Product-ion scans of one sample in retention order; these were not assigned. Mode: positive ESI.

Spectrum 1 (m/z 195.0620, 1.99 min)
Intense [above 33% of base peak]: 138.031 / 150.935
Moderate [8-33%]: 107.009 / 110.035 / 123.004 / 132.922 / 133.064 / 149.074 / 168.948 / 195.060
Faint [below 8%]: 79.008 / 90.903 / 95.005 / 105.029 / 106.009 / 108.918 / 111.944 / 119.048 / 123.042 / 135.042 / 138.917 / 140.922

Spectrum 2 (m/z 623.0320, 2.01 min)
Intense [above 33% of base peak]: 477.984 / 540.002 / 623.032
Moderate [8-33%]: 331.940 / 393.961 / 413.969 / 415.965 / 455.980 / 475.988 / 541.004 / 558.014
Faint [below 8%]: 287.931 / 289.926 / 351.948 / 353.943 / 457.975 / 478.983 / 559.017

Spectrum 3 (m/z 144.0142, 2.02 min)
Intense [above 33% of base peak]: 112.990
Moderate [8-33%]: 111.981 / 126.000 / 144.014
Faint [below 8%]: 70.946 / 98.985 / 113.984 / 127.003

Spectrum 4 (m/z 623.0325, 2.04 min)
Intense [above 33% of base peak]: 540.003 / 623.032
Moderate [8-33%]: 331.940 / 393.961 / 413.968 / 415.964 / 455.982 / 475.988 / 477.984 / 541.006 / 558.014
Faint [below 8%]: 269.917 / 289.926 / 291.923 / 351.947 / 353.943 / 395.958 / 457.979 / 478.986 / 559.019

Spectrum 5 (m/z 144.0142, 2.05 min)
Intense [above 33% of base peak]: 112.990 / 144.014
Moderate [8-33%]: 111.982 / 113.993 / 126.000
Faint [below 8%]: 70.947 / 80.003 / 97.964 / 98.985 / 114.987 / 136.923

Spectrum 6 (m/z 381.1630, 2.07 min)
Intense [above 33% of base peak]: 345.139 / 363.151 / 381.164
Moderate [8-33%]: 346.148 / 364.154 / 379.184
Faint [below 8%]: 122.033 / 172.066 / 181.017 / 192.048 / 221.092 / 256.083 / 301.109 / 339.132 / 347.156 / 379.236

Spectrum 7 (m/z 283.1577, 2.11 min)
Intense [above 33% of base peak]: 110.032 / 123.042 / 124.049
Moderate [8-33%]: 122.034 / 144.014 / 147.056 / 204.085 / 221.114 / 253.091
Faint [below 8%]: 82.006 / 87.002 / 89.017 / 93.027 / 107.023 / 111.034 / 112.989 / 119.047 / 125.052 / 136.029 / 136.050 / 137.047 / 139.065 / 160.051 / 162.072 / 164.052 / 165.058 / 173.066 / 175.047 / 176.079 / 186.074 / 195.030 / 209.094 / 223.080 / 231.114 / 281.088 / 283.160

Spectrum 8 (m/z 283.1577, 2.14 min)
Intense [above 33% of base peak]: 110.032 / 123.042 / 124.049
Moderate [8-33%]: 137.047 / 144.013 / 221.116 / 253.093
Faint [below 8%]: 80.998 / 82.007 / 89.015 / 100.034 / 107.018 / 109.026 / 121.065 / 122.034 / 125.053 / 132.033 / 133.054 / 136.042 / 139.064 / 145.041 / 147.059 / 148.058 / 154.011 / 160.054 / 162.067 / 163.065 / 174.073 / 190.093 / 204.086 / 222.123 / 223.081 / 233.061 / 247.080 / 281.123 / 281.175

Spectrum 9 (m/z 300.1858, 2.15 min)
Intense [above 33% of base peak]: 89.016 / 133.051
Moderate [8-33%]: 86.051 / 86.999 / 110.031 / 119.048 / 121.062 / 123.042 / 124.048 / 151.065 / 165.042 / 177.084 / 252.087 / 253.088 / 281.093 / 283.157
Faint [below 8%]: 80.998 / 93.027 / 95.004 / 95.044 / 97.026 / 101.017 / 109.024 / 113.029 / 121.027 / 128.001 / 135.041 / 137.056 / 138.032 / 144.045 / 147.086 / 185.077 / 216.052 / 221.113 / 237.017 / 240.066

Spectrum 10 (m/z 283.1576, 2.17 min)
Intense [above 33% of base peak]: 110.031 / 123.042 / 124.049
Moderate [8-33%]: 89.016 / 137.047 / 144.013 / 204.088 / 221.116 / 253.091
Faint [below 8%]: 80.999 / 81.023 / 82.007 / 93.002 / 95.006 / 103.014 / 106.025 / 107.022 / 111.035 / 122.034 / 133.050 / 135.047 / 139.061 / 147.046 / 148.050 / 163.066 / 177.083 / 180.089 / 205.090 / 219.098 / 220.108 / 223.077 / 281.090 / 281.121

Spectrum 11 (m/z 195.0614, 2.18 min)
Intense [above 33% of base peak]: 138.031
Moderate [8-33%]: 91.010 / 110.032 / 123.005 / 132.923 / 139.036 / 150.935 / 195.062
Faint [below 8%]: 83.013 / 95.009 / 105.002 / 105.031 / 106.007 / 107.008 / 111.015 / 111.947 / 120.986 / 121.025 / 129.958 / 130.924 / 133.066 / 142.921 / 146.940 / 147.046 / 151.003 / 168.949 / 173.955

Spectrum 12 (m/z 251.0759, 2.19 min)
Intense [above 33% of base peak]: 179.022 / 210.045 / 220.054 / 251.076
Moderate [8-33%]: 183.031 / 192.032 / 211.048
Faint [below 8%]: 98.983 / 135.031 / 152.007 / 165.017 / 178.015 / 180.027 / 184.035 / 193.033 / 212.042 / 219.044 / 221.058 / 234.046

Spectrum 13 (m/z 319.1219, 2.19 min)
Intense [above 33% of base peak]: 261.111 / 319.121
Moderate [8-33%]: 102.050 / 303.125
Faint [below 8%]: 81.023 / 86.051 / 95.044 / 103.052 / 109.024 / 110.031 / 115.000 / 117.017 / 120.043 / 122.029 / 123.042 / 123.079 / 124.084 / 128.034 / 128.072 / 129.068 / 132.008 / 170.053 / 172.046 / 172.068 / 173.102 / 188.082 / 201.071 / 205.064 / 215.080 / 254.074 / 258.089 / 262.116 / 301.108 / 304.123 / 317.108 / 317.198

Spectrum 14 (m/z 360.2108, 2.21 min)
Intense [above 33% of base peak]: 87.000 / 345.141
Moderate [8-33%]: 86.052 / 88.004 / 89.016 / 113.021 / 122.033 / 123.042 / 131.035 / 133.052 / 162.012 / 175.068 / 358.160 / 358.196
Faint [below 8%]: 70.015 / 81.000 / 95.044 / 120.042 / 124.046 / 126.998 / 132.037 / 136.025 / 136.042 / 139.039 / 139.061 / 140.037 / 158.065 / 167.042 / 169.062 / 217.055 / 259.120 / 281.089 / 303.124 / 347.158 / 358.124 / 360.209

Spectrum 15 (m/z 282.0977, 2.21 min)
Intense [above 33% of base peak]: 110.032 / 123.042 / 124.049
Moderate [8-33%]: 122.034 / 137.047 / 204.088 / 221.116 / 253.092
Faint [below 8%]: 82.006 / 84.035 / 106.025 / 107.019 / 111.036 / 120.042 / 121.026 / 121.063 / 125.052 / 135.047 / 139.062 / 141.019 / 144.013 / 146.045 / 147.051 / 148.058 / 160.051 / 163.082 / 166.053 / 206.044 / 206.092 / 222.121 / 223.079 / 234.084 / 249.113 / 254.099 / 280.170 / 282.097

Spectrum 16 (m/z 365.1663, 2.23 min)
Intense [above 33% of base peak]: 347.154 / 365.167
Moderate [8-33%]: 348.160 / 363.151
Faint [below 8%]: 305.142 / 345.140

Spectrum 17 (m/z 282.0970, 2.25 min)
Intense [above 33% of base peak]: 110.031 / 123.042 / 124.049
Moderate [8-33%]: 137.046 / 221.116 / 253.093
Faint [below 8%]: 86.052 / 102.999 / 106.026 / 120.044 / 122.035 / 125.054 / 129.066 / 133.065 / 138.055 / 139.042 / 139.061 / 144.017 / 145.065 / 159.051 / 161.067 / 165.029 / 190.093 / 202.098 / 204.087 / 220.113 / 223.080 / 228.067 / 249.114 / 264.097 / 264.177 / 266.131 / 280.139 / 280.173 / 280.206 / 282.095

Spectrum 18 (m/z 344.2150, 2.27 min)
Intense [above 33% of base peak]: 89.016 / 133.051
Moderate [8-33%]: 177.084 / 327.186 / 342.140
Faint [below 8%]: 84.035 / 86.050 / 87.000 / 90.018 / 107.031 / 110.033 / 120.041 / 122.035 / 123.042 / 129.065 / 134.056 / 135.046 / 141.018 / 146.026 / 148.055 / 151.063 / 157.070 / 158.031 / 161.069 / 163.044 / 163.080 / 164.037 / 170.030 / 171.060 / 187.059 / 189.074 / 223.050 / 239.127 / 249.118 / 283.161 / 326.183

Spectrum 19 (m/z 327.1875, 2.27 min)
Intense [above 33% of base peak]: 89.016 / 133.051
Moderate [8-33%]: 86.999 / 98.943 / 120.042 / 123.042 / 136.040 / 177.084 / 325.155
Faint [below 8%]: 86.053 / 95.043 / 98.016 / 100.034 / 107.045 / 109.024 / 110.031 / 121.027 / 122.030 / 125.024 / 132.029 / 145.068 / 152.038 / 157.078 / 158.028 / 162.060 / 163.082 / 164.069 / 167.050 / 168.062 / 181.071 / 185.077 / 193.042 / 219.083 / 239.128 / 325.203 / 327.187

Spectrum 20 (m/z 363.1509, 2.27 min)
Intense [above 33% of base peak]: 305.142 / 363.151
Moderate [8-33%]: 347.156
Faint [below 8%]: 86.052 / 97.023 / 110.031 / 120.041 / 122.032 / 123.044 / 128.033 / 133.033 / 136.042 / 157.071 / 165.032 / 170.050 / 201.079 / 239.087 / 281.093 / 301.107 / 306.146 / 307.147 / 345.140 / 348.154

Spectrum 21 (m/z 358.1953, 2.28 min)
Intense [above 33% of base peak]: 89.016 / 102.998 / 133.049
Moderate [8-33%]: 87.000 / 120.041 / 122.036 / 131.035 / 147.031 / 175.067 / 177.082
Faint [below 8%]: 83.998 / 84.985 / 86.053 / 88.004 / 95.006 / 103.033 / 107.028 / 123.041 / 128.035 / 134.054 / 136.041 / 148.038 / 157.067 / 163.062 / 165.077 / 174.065 / 185.046 / 188.063 / 191.073 / 195.093 / 201.075 / 209.114 / 219.097 / 339.129 / 341.168 / 356.217

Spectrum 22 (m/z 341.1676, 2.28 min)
Intense [above 33% of base peak]: 89.015 / 102.998 / 133.050
Moderate [8-33%]: 87.000 / 123.042 / 177.082 / 202.081
Faint [below 8%]: 86.052 / 107.030 / 109.025 / 110.032 / 111.042 / 119.044 / 120.044 / 122.036 / 131.033 / 134.044 / 137.064 / 145.017 / 155.052 / 157.071 / 161.067 / 164.038 / 175.074 / 179.054 / 195.089 / 211.089 / 220.078 / 221.117 / 246.023 / 258.026 / 263.021 / 291.003 / 294.031 / 327.187 / 339.185

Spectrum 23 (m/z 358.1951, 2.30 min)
Intense [above 33% of base peak]: 87.000 / 89.016 / 102.998 / 133.050
Moderate [8-33%]: 86.051 / 122.033 / 123.043 / 131.035 / 175.064 / 188.064 / 216.063 / 341.171 / 356.192
Faint [below 8%]: 84.034 / 95.004 / 110.032 / 119.050 / 124.046 / 128.036 / 129.065 / 132.030 / 141.035 / 147.031 / 157.072 / 159.042 / 159.085 / 162.065 / 163.079 / 165.061 / 167.061 / 177.082 / 181.091 / 186.059 / 204.085 / 303.126 / 342.176

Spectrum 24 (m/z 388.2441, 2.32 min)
Intense [above 33% of base peak]: 89.016 / 133.051
Moderate [8-33%]: 177.083 / 386.170
Faint [below 8%]: 86.052 / 87.000 / 90.020 / 102.999 / 107.029 / 120.044 / 122.035 / 123.041 / 131.034 / 134.053 / 175.068 / 178.088 / 195.096 / 221.114 / 327.187 / 371.217

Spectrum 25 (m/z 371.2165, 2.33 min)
Intense [above 33% of base peak]: 89.016 / 133.050
Moderate [8-33%]: 86.999 / 123.042 / 177.085
Faint [below 8%]: 86.053 / 91.011 / 119.032 / 120.041 / 121.065 / 122.035 / 126.996 / 129.067 / 131.035 / 134.053 / 135.046 / 137.058 / 138.058 / 143.082 / 144.013 / 145.068 / 147.047 / 153.059 / 158.050 / 162.025 / 163.080 / 171.088 / 173.073 / 197.101 / 207.090 / 221.113 / 223.057 / 242.027 / 285.110 / 315.148 / 369.149

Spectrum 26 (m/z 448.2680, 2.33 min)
Intense [above 33% of base peak]: 87.000 / 133.050
Moderate [8-33%]: 86.052 / 89.015 / 110.031 / 113.019 / 120.043 / 122.033 / 124.049 / 129.020 / 131.034 / 157.055 / 175.069 / 177.083 / 391.185 / 433.198 / 435.213 / 446.195
Faint [below 8%]: 107.031 / 123.043 / 126.994 / 128.004 / 134.050 / 136.041 / 147.054 / 195.093 / 201.084 / 219.097 / 249.115 / 251.105 / 253.092 / 281.089 / 301.145 / 392.190 / 432.195 / 446.244

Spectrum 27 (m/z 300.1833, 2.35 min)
Intense [above 33% of base peak]: 102.050 / 123.079 / 202.081 / 211.050 / 239.048
Moderate [8-33%]: 81.025 / 102.998 / 103.036 / 109.026 / 110.030 / 120.044 / 123.041 / 124.040 / 126.996 / 128.034 / 137.022 / 145.014 / 147.081 / 157.045 / 159.059 / 176.064 / 183.055 / 193.034 / 199.069 / 201.096 / 215.094 / 216.102 / 217.099 / 239.089 / 245.107 / 256.095 / 282.153 / 283.124 / 284.142 / 285.106 / 298.155

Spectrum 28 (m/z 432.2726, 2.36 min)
Intense [above 33% of base peak]: 89.016 / 133.050 / 177.084
Moderate [8-33%]: 87.000 / 134.054 / 415.248
Faint [below 8%]: 70.016 / 86.052 / 90.020 / 102.998 / 107.030 / 109.061 / 110.031 / 120.042 / 122.034 / 123.041 / 124.049 / 125.022 / 129.066 / 130.025 / 135.054 / 159.050 / 167.061 / 178.088 / 195.093 / 221.113 / 253.093 / 312.123 / 327.185 / 371.219 / 416.245 / 430.220 / 430.271

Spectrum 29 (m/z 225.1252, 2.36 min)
Intense [above 33% of base peak]: 83.004 / 97.022 / 123.044 / 125.023 / 151.043 / 163.082
Moderate [8-33%]: 79.007 / 80.987 / 91.010 / 93.028 / 95.005 / 95.043 / 105.029 / 107.046 / 119.048 / 121.027 / 121.064 / 130.042 / 135.083 / 139.040 / 145.067
Faint [below 8%]: 105.005 / 107.006 / 108.018 / 120.053 / 122.036 / 124.047 / 133.033 / 133.066 / 145.912 / 148.059 / 149.061 / 152.045 / 164.086 / 199.828 / 207.112

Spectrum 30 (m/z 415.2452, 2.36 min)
Intense [above 33% of base peak]: 89.016 / 102.998 / 133.050 / 137.010 / 202.082
Moderate [8-33%]: 87.000 / 115.001 / 122.035 / 123.041 / 123.080 / 145.015 / 148.991 / 159.033 / 177.084 / 191.045 / 203.085 / 216.100 / 219.044 / 261.058
Faint [below 8%]: 84.035 / 86.053 / 90.017 / 99.002 / 107.030 / 110.031 / 120.044 / 124.049 / 131.035 / 134.057 / 147.032 / 175.066 / 183.120 / 187.083 / 192.047 / 203.112 / 281.088

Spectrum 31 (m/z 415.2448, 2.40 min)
Intense [above 33% of base peak]: 122.034 / 123.039
Moderate [8-33%]: 154.013 / 265.092 / 413.137
Faint [below 8%]: 72.033 / 80.999 / 86.052 / 87.000 / 89.015 / 109.025 / 110.032 / 116.013 / 124.046 / 126.001 / 127.005 / 144.013 / 149.062 / 174.073 / 175.082 / 177.086 / 184.046 / 186.074 / 204.110 / 216.097 / 220.068 / 221.071 / 221.112 / 237.096 / 247.080 / 248.084 / 253.091 / 266.097 / 267.089 / 279.143 / 281.089

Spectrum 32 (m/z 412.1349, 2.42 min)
Intense [above 33% of base peak]: 122.034
Moderate [8-33%]: 123.040 / 220.067 / 265.093 / 412.136
Faint [below 8%]: 80.999 / 116.014 / 126.001 / 154.011 / 184.045 / 237.095 / 247.080 / 266.095 / 273.051 / 394.123

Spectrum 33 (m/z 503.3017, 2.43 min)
Intense [above 33% of base peak]: 89.016 / 102.998 / 133.051
Moderate [8-33%]: 87.000 / 122.034 / 131.036 / 147.033 / 177.084
Faint [below 8%]: 81.024 / 86.052 / 90.019 / 95.005 / 99.039 / 103.034 / 104.031 / 119.033 / 120.044 / 121.011 / 121.050 / 123.042 / 124.049 / 126.997 / 134.052 / 137.026 / 147.069 / 161.066 / 163.066 / 191.063 / 201.090 / 207.098 / 235.095 / 279.074 / 279.122 / 281.091 / 501.202 / 501.277

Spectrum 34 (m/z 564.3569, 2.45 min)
Intense [above 33% of base peak]: 89.016 / 133.051 / 177.084
Moderate [8-33%]: 87.000 / 102.998 / 131.033 / 134.054 / 547.331
Faint [below 8%]: 86.051 / 90.019 / 107.031 / 110.029 / 120.042 / 122.034 / 123.042 / 139.042 / 141.016 / 147.032 / 159.070 / 175.067 / 178.088 / 185.012 / 221.114 / 239.129 / 265.146 / 279.071 / 518.264 / 548.332 / 562.258 / 564.356

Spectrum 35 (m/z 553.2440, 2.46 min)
Intense [above 33% of base peak]: 553.245
Moderate [8-33%]: 495.238
Faint [below 8%]: 86.052 / 87.000 / 102.996 / 109.025 / 120.043 / 122.033 / 123.040 / 126.997 / 128.034 / 132.033 / 136.041 / 147.048 / 151.043 / 156.045 / 161.068 / 165.060 / 167.063 / 184.044 / 185.008 / 187.083 / 253.087 / 256.107 / 269.111 / 281.090 / 293.112 / 341.100 / 437.232 / 496.245 / 497.242 / 523.267 / 537.268 / 538.274 / 550.296 / 551.270

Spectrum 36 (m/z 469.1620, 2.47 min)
Intense [above 33% of base peak]: 210.125 / 435.326 / 453.338
Moderate [8-33%]: 100.070 / 150.045 / 209.140 / 326.265 / 336.215 / 436.330 / 454.341 / 466.229 / 467.231
Faint [below 8%]: 93.027 / 104.029 / 111.004 / 120.043 / 122.034 / 123.042 / 126.998 / 133.064 / 135.044 / 139.054 / 149.062 / 151.043 / 159.049 / 167.074 / 182.129 / 211.126 / 226.170 / 227.153 / 230.073 / 243.119 / 408.218 / 417.312 / 449.228 / 466.272

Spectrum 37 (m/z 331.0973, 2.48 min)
Intense [above 33% of base peak]: 331.097
Moderate [8-33%]: 244.045 / 316.073
Faint [below 8%]: 210.055 / 211.062 / 212.066 / 223.031 / 226.087 / 227.094 / 229.022 / 240.069 / 243.037 / 245.049 / 246.041 / 270.064 / 271.071 / 272.079 / 285.088 / 286.092 / 287.104 / 298.059 / 303.101 / 313.086 / 315.066 / 317.076 / 318.074

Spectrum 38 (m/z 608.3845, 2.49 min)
Intense [above 33% of base peak]: 89.016 / 102.999 / 120.042 / 122.034 / 133.051 / 162.024 / 177.083 / 184.046
Moderate [8-33%]: 86.051 / 87.000 / 104.030 / 104.065 / 123.040 / 126.994 / 132.030 / 134.052 / 157.068 / 164.042 / 167.068 / 185.009 / 189.060 / 205.097 / 213.136 / 215.118 / 217.101 / 227.149 / 233.142 / 257.107 / 265.098 / 282.101 / 301.103 / 337.151 / 359.111 / 373.134 / 605.350 / 606.326

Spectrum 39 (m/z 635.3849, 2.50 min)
Intense [above 33% of base peak]: 102.998 / 133.050 / 329.100
Moderate [8-33%]: 89.016 / 122.036 / 147.032 / 177.083 / 191.063 / 207.097 / 219.124 / 235.095 / 257.109 / 263.120 / 269.073 / 283.090 / 301.104 / 330.104 / 331.109
Faint [below 8%]: 86.052 / 86.999 / 103.034 / 104.003 / 120.044 / 121.048 / 131.035 / 136.044 / 147.068 / 162.025 / 163.071 / 175.068 / 255.089 / 258.109 / 284.095 / 487.198 / 619.310 / 633.288

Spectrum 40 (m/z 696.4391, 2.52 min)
Intense [above 33% of base peak]: 89.016 / 133.051 / 177.083 / 331.115
Moderate [8-33%]: 87.000 / 102.998 / 131.035 / 175.069 / 178.086 / 221.114 / 332.120 / 339.084 / 373.130 / 389.125 / 679.407 / 696.437
Faint [below 8%]: 123.040 / 134.054 / 139.062 / 164.039 / 167.076 / 191.065 / 207.095 / 219.095 / 239.120 / 249.131 / 265.142 / 271.091 / 281.091 / 301.101 / 313.104 / 365.157 / 374.131 / 390.125 / 447.192 / 680.417

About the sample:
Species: Pseudo-nitzschia multistriata
Acquired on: impact HD
Sample: extract: methanol; C18 solid phase extraction; material: culture supernatant (exometabolome)
Study: Pseudo-nitzschia multistriata
Tags: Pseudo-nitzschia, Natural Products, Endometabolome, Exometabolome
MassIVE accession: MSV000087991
